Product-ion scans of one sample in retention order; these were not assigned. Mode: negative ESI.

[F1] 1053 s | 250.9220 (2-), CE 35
202.9471 -> I=3160, 215.9369 -> I=3991, 216.4380 -> I=2301, 224.9423 -> I=6176, 225.4423 -> I=3241, 228.9263 -> I=3407, 237.9041 -> I=3182, 237.9200 -> I=1922, 237.9321 -> I=5426, 238.4330 -> I=4077,
250.9228 -> I=2936, 268.9649 -> I=4157, 276.9428 -> I=9999, 294.9529 -> I=2034

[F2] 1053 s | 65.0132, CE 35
64.0055 -> I=256, 65.0133 -> I=9999

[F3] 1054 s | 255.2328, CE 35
74.9926 -> I=250, 194.9589 -> I=91, 207.9484 -> I=166, 215.9435 -> I=111, 226.9710 -> I=83, 228.9329 -> I=189, 228.9443 -> I=202, 229.9319 -> I=86, 229.9436 -> I=183, 241.9227 -> I=332,
241.9347 -> I=201, 242.9333 -> I=128, 250.9403 -> I=215, 255.2330 -> I=9999

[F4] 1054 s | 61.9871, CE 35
60.9919 -> I=63, 61.9872 -> I=9999, 61.9952 -> I=4243

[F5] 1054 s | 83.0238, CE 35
65.0133 -> I=122, 68.0004 -> I=65, 83.0239 -> I=9999

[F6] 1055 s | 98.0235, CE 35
70.0287 -> I=250, 80.0241 -> I=320, 98.0236 -> I=9999

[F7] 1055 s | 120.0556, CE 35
65.0133 -> I=375, 65.9973 -> I=93, 79.0289 -> I=374, 93.0083 -> I=156, 94.9919 -> I=502, 105.0321 -> I=98, 120.0557 -> I=9999

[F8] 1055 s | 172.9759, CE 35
74.9926 -> I=4821, 90.9702 -> I=1462, 132.0557 -> I=833, 132.9833 -> I=9999, 146.0352 -> I=629, 154.9469 -> I=897, 154.9590 -> I=1576, 172.9761 -> I=8739

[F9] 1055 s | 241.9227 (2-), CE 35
74.9926 -> I=6430, 195.9474 -> I=1368, 202.9538 -> I=2812, 215.9431 -> I=3051, 216.4441 -> I=1478, 224.9584 -> I=1175, 226.9779 -> I=1227, 228.9331 -> I=9931, 228.9440 -> I=2218, 229.4337 -> I=4108,
229.4455 -> I=1698, 237.9494 -> I=1448, 241.9228 -> I=9999, 330.9153 -> I=1643

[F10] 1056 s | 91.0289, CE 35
50.0025 -> I=2628, 59.9661 -> I=544, 64.0181 -> I=502, 74.9896 -> I=6392, 91.0290 -> I=9999

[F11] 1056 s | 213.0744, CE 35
63.9613 -> I=997, 64.9691 -> I=2047, 65.9685 -> I=165, 92.0494 -> I=287, 93.0527 -> I=372, 136.0429 -> I=219, 137.0465 -> I=171, 141.0006 -> I=380, 142.0042 -> I=460, 147.0999 -> I=778,
149.1156 -> I=1183, 156.0117 -> I=141, 157.0154 -> I=197, 213.0781 -> I=9999

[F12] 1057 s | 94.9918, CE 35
76.9688 -> I=9999, 94.9918 -> I=2363

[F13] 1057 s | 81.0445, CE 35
64.0181 -> I=443, 65.0133 -> I=1823, 74.8755 -> I=103, 78.0472 -> I=87, 81.0446 -> I=9999

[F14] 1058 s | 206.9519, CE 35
74.9926 -> I=97, 132.9835 -> I=613, 206.9520 -> I=9999

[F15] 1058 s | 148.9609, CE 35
74.9926 -> I=5732, 148.9610 -> I=9999

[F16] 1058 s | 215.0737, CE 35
65.9571 -> I=1150, 66.9649 -> I=2162, 74.9926 -> I=259, 92.0494 -> I=262, 93.0528 -> I=374, 138.0386 -> I=278, 142.9964 -> I=378, 143.9999 -> I=552, 144.0083 -> I=375, 147.0999 -> I=736,
148.9611 -> I=1572, 149.1157 -> I=1289, 174.9406 -> I=424, 215.0737 -> I=9999

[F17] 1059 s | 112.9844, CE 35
68.9946 -> I=9999, 112.9844 -> I=453

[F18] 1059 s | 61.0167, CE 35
60.9919 -> I=9999

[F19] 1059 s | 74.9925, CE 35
74.9926 -> I=9999

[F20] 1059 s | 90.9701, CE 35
50.0024 -> I=321, 59.9661 -> I=110, 63.9462 -> I=70, 66.8809 -> I=78, 66.9358 -> I=86, 74.9896 -> I=1250, 75.8744 -> I=92, 75.8915 -> I=66, 75.9522 -> I=60, 90.9702 -> I=9999

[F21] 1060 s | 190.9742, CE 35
74.9927 -> I=75, 90.9702 -> I=162, 132.9834 -> I=154, 134.9808 -> I=53, 150.9583 -> I=98, 164.9388 -> I=446, 190.9744 -> I=9999

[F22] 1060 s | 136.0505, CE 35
63.0381 -> I=1360, 65.9973 -> I=2474, 67.0290 -> I=1976, 75.9936 -> I=1278, 76.9902 -> I=1818, 95.0240 -> I=1400, 96.0316 -> I=2211, 98.9468 -> I=1471, 106.0401 -> I=2461, 108.0557 -> I=1728,
109.0397 -> I=2928, 118.0400 -> I=3956, 133.9847 -> I=1621, 136.0509 -> I=9999

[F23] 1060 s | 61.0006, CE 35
60.9919 -> I=9999

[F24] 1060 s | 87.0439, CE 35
55.3223 -> I=291, 66.3486 -> I=321, 66.4004 -> I=316, 84.0429 -> I=331, 87.0440 -> I=9999

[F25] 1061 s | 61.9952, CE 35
60.9920 -> I=66, 61.9872 -> I=9999, 61.9953 -> I=4004

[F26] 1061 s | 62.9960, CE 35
60.9920 -> I=59, 62.9962 -> I=9999

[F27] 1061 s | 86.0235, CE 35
52.9610 -> I=536, 65.9578 -> I=530, 74.9621 -> I=610, 86.0236 -> I=9999

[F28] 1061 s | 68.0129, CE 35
50.0024 -> I=3481, 65.9974 -> I=294, 68.0130 -> I=9999

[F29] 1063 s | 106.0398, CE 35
64.0181 -> I=980, 65.0133 -> I=1543, 79.0290 -> I=66, 106.0399 -> I=9999

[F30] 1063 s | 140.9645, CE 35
63.9612 -> I=403, 74.9926 -> I=9999

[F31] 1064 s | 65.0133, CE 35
64.0055 -> I=203, 64.9691 -> I=55, 65.0134 -> I=9999

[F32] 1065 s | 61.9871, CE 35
60.9920 -> I=74, 61.9872 -> I=9999, 61.9953 -> I=4145

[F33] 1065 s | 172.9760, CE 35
74.9926 -> I=4912, 90.9702 -> I=1432, 119.0240 -> I=417, 132.0557 -> I=981, 132.9833 -> I=9999, 146.0351 -> I=491, 154.9470 -> I=897, 154.9590 -> I=1534, 172.9762 -> I=8598

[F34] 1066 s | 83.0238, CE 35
65.0134 -> I=177, 68.0004 -> I=58, 83.0239 -> I=9999

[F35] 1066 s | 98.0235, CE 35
60.9322 -> I=222, 70.0288 -> I=438, 98.0236 -> I=9999

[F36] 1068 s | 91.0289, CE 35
50.0024 -> I=1967, 59.9662 -> I=540, 60.9893 -> I=385, 74.9645 -> I=477, 74.9896 -> I=6641, 75.0739 -> I=445, 91.0290 -> I=9999

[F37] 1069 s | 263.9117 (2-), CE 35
202.9475 -> I=2531, 215.9374 -> I=6537, 217.2941 -> I=4785, 224.9426 -> I=7509, 225.4430 -> I=2724, 228.9273 -> I=2627, 237.9324 -> I=9999, 238.4328 -> I=4494, 250.9227 -> I=7621, 251.4222 -> I=3559,
259.4281 -> I=2776, 259.9272 -> I=4287, 263.9122 -> I=3298, 272.9172 -> I=2287

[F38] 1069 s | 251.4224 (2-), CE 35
215.9379 -> I=5623, 216.4373 -> I=7499, 224.9430 -> I=5721, 225.4430 -> I=9999, 225.9419 -> I=5521, 232.9526 -> I=3266, 237.9208 -> I=3126, 237.9331 -> I=5298, 238.4325 -> I=8952, 238.9312 -> I=8488,
251.4229 -> I=5200, 268.9656 -> I=3939, 276.9431 -> I=8756, 277.9444 -> I=4959

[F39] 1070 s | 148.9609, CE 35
74.9926 -> I=5703, 148.9610 -> I=9999

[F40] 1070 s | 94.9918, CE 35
76.9689 -> I=9999, 94.9918 -> I=2610

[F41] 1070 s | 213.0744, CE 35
63.9613 -> I=989, 64.9691 -> I=2047, 92.0494 -> I=300, 93.0527 -> I=301, 136.0428 -> I=285, 137.0464 -> I=156, 141.0006 -> I=398, 142.0042 -> I=464, 147.1000 -> I=770, 148.1124 -> I=161,
149.1156 -> I=1095, 156.0116 -> I=159, 157.0154 -> I=201, 213.0781 -> I=9999

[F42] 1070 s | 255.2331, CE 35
74.9927 -> I=259, 172.9763 -> I=88, 194.9590 -> I=132, 207.9482 -> I=140, 215.9431 -> I=161, 216.9539 -> I=108, 228.9329 -> I=138, 228.9444 -> I=159, 229.9436 -> I=105, 241.9216 -> I=317,
241.9343 -> I=192, 242.9218 -> I=144, 250.9394 -> I=181, 255.2331 -> I=9999

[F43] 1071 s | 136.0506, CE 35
63.9613 -> I=1615, 65.0133 -> I=1604, 65.9973 -> I=1226, 66.0085 -> I=1084, 67.0289 -> I=2039, 81.0447 -> I=1639, 94.0398 -> I=1318, 96.0317 -> I=4305, 106.0400 -> I=3424, 109.0396 -> I=2588,
118.0400 -> I=3256, 133.9838 -> I=1586, 136.0506 -> I=9999

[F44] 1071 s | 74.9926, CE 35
74.9926 -> I=9999

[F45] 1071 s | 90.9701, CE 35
50.0024 -> I=383, 54.9461 -> I=66, 58.0220 -> I=79, 59.9661 -> I=144, 64.0631 -> I=68, 74.9896 -> I=1241, 75.9571 -> I=75, 78.9746 -> I=76, 90.9702 -> I=9999

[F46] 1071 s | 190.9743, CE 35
90.9701 -> I=193, 132.9833 -> I=140, 150.9586 -> I=115, 164.9387 -> I=466, 190.9743 -> I=9999

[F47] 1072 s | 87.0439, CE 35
54.9236 -> I=313, 67.0288 -> I=343, 69.1002 -> I=316, 80.0497 -> I=334, 87.0440 -> I=9999

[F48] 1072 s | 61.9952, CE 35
60.9919 -> I=71, 61.9872 -> I=9999, 61.9952 -> I=3972

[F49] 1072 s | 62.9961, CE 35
62.9962 -> I=9999

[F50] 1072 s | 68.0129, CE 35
50.0024 -> I=3549, 65.9974 -> I=257, 68.0130 -> I=9999

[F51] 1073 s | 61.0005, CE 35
60.9919 -> I=9999

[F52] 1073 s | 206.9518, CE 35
74.9926 -> I=97, 132.9834 -> I=722, 206.9520 -> I=9999

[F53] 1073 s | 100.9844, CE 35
56.9946 -> I=6148, 57.0334 -> I=4656, 58.0286 -> I=7168, 60.9919 -> I=3860, 74.8836 -> I=2250, 74.9926 -> I=9999

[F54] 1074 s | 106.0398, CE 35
58.0702 -> I=62, 60.0787 -> I=67, 64.0181 -> I=1042, 65.0133 -> I=1479, 106.0399 -> I=9999

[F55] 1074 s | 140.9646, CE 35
63.9613 -> I=620, 74.9926 -> I=9999

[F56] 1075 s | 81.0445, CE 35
64.0181 -> I=540, 65.0133 -> I=1700, 81.0446 -> I=9999

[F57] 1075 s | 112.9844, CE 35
68.9946 -> I=9999, 112.9847 -> I=455

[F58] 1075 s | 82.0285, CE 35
64.0181 -> I=673, 65.9974 -> I=834, 66.0086 -> I=599, 82.0287 -> I=9999

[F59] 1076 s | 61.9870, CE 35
60.9920 -> I=62, 61.9872 -> I=9999, 61.9953 -> I=4206

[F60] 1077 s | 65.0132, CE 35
64.0056 -> I=200, 64.9691 -> I=54, 65.0133 -> I=9999

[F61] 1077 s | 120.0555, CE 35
65.0133 -> I=409, 65.8974 -> I=127, 65.9972 -> I=117, 78.0969 -> I=109, 79.0290 -> I=289, 88.0975 -> I=115, 89.9254 -> I=104, 94.9919 -> I=641, 102.9113 -> I=118, 120.0556 -> I=9999

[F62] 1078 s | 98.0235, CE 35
66.0083 -> I=285, 69.0118 -> I=201, 70.0286 -> I=394, 85.0563 -> I=205, 90.0400 -> I=212, 98.0236 -> I=9999

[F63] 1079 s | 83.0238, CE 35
65.0133 -> I=125, 83.0239 -> I=9999

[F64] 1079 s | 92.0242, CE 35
50.0024 -> I=689, 65.0133 -> I=9999, 92.0242 -> I=6918

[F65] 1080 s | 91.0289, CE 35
50.0024 -> I=1935, 59.9661 -> I=537, 64.0180 -> I=366, 74.9896 -> I=6956, 91.0290 -> I=9999

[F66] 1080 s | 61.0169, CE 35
60.9919 -> I=9999

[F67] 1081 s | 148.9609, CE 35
74.9926 -> I=5693, 148.9610 -> I=9999

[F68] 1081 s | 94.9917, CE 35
76.9689 -> I=9999, 94.9918 -> I=2658

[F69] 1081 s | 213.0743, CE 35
63.9613 -> I=1008, 64.9691 -> I=1992, 65.9685 -> I=147, 92.0494 -> I=277, 93.0528 -> I=333, 136.0430 -> I=233, 141.0007 -> I=353, 142.0043 -> I=481, 147.1000 -> I=705, 148.1124 -> I=159,
149.1157 -> I=1116, 156.0117 -> I=156, 157.0154 -> I=204, 213.0782 -> I=9999

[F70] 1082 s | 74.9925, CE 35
74.9926 -> I=9999

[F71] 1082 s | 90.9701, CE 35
50.0025 -> I=289, 74.9896 -> I=1230, 78.9399 -> I=69, 79.0636 -> I=80, 90.9702 -> I=9999

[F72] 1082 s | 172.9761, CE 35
74.9926 -> I=4829, 90.9702 -> I=1472, 91.0291 -> I=497, 119.0240 -> I=448, 132.0558 -> I=880, 132.9833 -> I=9999, 133.9842 -> I=449, 146.0352 -> I=655, 154.9468 -> I=974, 154.9590 -> I=1854,
172.9762 -> I=9706

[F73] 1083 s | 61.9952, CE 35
60.9920 -> I=67, 61.9872 -> I=9999, 61.9953 -> I=4392

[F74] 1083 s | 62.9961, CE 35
60.9920 -> I=58, 62.9962 -> I=9999

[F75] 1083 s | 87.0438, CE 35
54.0218 -> I=276, 56.7415 -> I=327, 65.7947 -> I=329, 87.0440 -> I=9999

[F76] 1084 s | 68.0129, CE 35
50.0024 -> I=3515, 65.9974 -> I=287, 68.0130 -> I=9999

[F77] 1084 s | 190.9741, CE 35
74.9926 -> I=74, 90.9702 -> I=146, 132.9834 -> I=156, 150.9585 -> I=152, 164.9387 -> I=424, 172.9640 -> I=63, 190.9743 -> I=9999

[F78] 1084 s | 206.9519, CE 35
74.9925 -> I=92, 132.9834 -> I=710, 206.9520 -> I=9999

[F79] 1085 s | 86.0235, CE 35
51.0769 -> I=677, 65.9789 -> I=699, 74.9379 -> I=906, 86.0236 -> I=9999

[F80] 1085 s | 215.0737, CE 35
65.9570 -> I=1131, 66.9649 -> I=1941, 74.9926 -> I=283, 93.0528 -> I=357, 138.0388 -> I=287, 142.9964 -> I=427, 143.9999 -> I=404, 144.0082 -> I=364, 147.0999 -> I=716, 148.9610 -> I=1396,
149.1156 -> I=1193, 174.9404 -> I=322, 192.9514 -> I=228, 215.0737 -> I=9999

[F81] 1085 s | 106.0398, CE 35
64.0181 -> I=1103, 65.0133 -> I=1671, 106.0399 -> I=9999

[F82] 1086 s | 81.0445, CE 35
64.0181 -> I=453, 65.0133 -> I=1707, 78.9577 -> I=104, 81.0446 -> I=9999

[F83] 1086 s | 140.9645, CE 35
63.9612 -> I=455, 74.9926 -> I=9999

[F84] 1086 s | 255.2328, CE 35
74.9927 -> I=226, 172.9764 -> I=74, 207.9483 -> I=226, 215.9437 -> I=102, 216.9545 -> I=75, 217.0062 -> I=118, 217.0197 -> I=250, 228.9333 -> I=300, 228.9446 -> I=152, 229.9434 -> I=88,
241.9219 -> I=262, 241.9348 -> I=263, 250.9404 -> I=263, 255.2331 -> I=9999

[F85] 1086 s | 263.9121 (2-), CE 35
202.9474 -> I=2392, 215.9370 -> I=6508, 216.4375 -> I=2700, 224.9427 -> I=7157, 225.4424 -> I=3027, 228.9274 -> I=2986, 237.9324 -> I=9999, 238.4324 -> I=3584, 250.9103 -> I=2634, 250.9227 -> I=7240,
251.4223 -> I=2851, 259.4285 -> I=2364, 259.9269 -> I=4765, 263.9138 -> I=2741

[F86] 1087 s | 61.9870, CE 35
60.9919 -> I=78, 61.9872 -> I=9999, 61.9952 -> I=4336

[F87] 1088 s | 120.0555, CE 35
61.9871 -> I=108, 65.0133 -> I=439, 65.9974 -> I=159, 69.0571 -> I=103, 79.0289 -> I=392, 93.0080 -> I=239, 94.9918 -> I=591, 105.0322 -> I=99, 120.0556 -> I=9999

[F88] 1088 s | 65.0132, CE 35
64.0055 -> I=266, 64.9691 -> I=64, 65.0133 -> I=9999

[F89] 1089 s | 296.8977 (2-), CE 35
217.5282 -> I=3733, 235.9337 -> I=2041, 248.9234 -> I=1673, 256.8898 -> I=1420, 256.9475 -> I=1522, 257.4410 -> I=1222, 257.9278 -> I=3608, 257.9409 -> I=1661, 258.4292 -> I=1335, 261.9129 -> I=9999,
262.4144 -> I=2597, 288.9586 -> I=3154, 314.9376 -> I=3029, 322.9189 -> I=1509

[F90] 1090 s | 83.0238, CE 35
65.0133 -> I=121, 65.9974 -> I=72, 68.0003 -> I=64, 83.0239 -> I=9999

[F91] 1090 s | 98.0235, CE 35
61.0740 -> I=222, 65.9216 -> I=229, 70.0286 -> I=266, 98.0236 -> I=9999

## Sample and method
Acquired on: Q Exactive
Preparation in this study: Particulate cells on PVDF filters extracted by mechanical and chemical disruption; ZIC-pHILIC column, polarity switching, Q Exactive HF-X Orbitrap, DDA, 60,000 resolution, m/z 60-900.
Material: standard mix of compounds in water
Method: HILIC negative mode DDA
Run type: standard
Run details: chromatography: HILIC; SeQuant ZIC- pHILIC (150 x 2.1mm,5um); sample source: Standards
Data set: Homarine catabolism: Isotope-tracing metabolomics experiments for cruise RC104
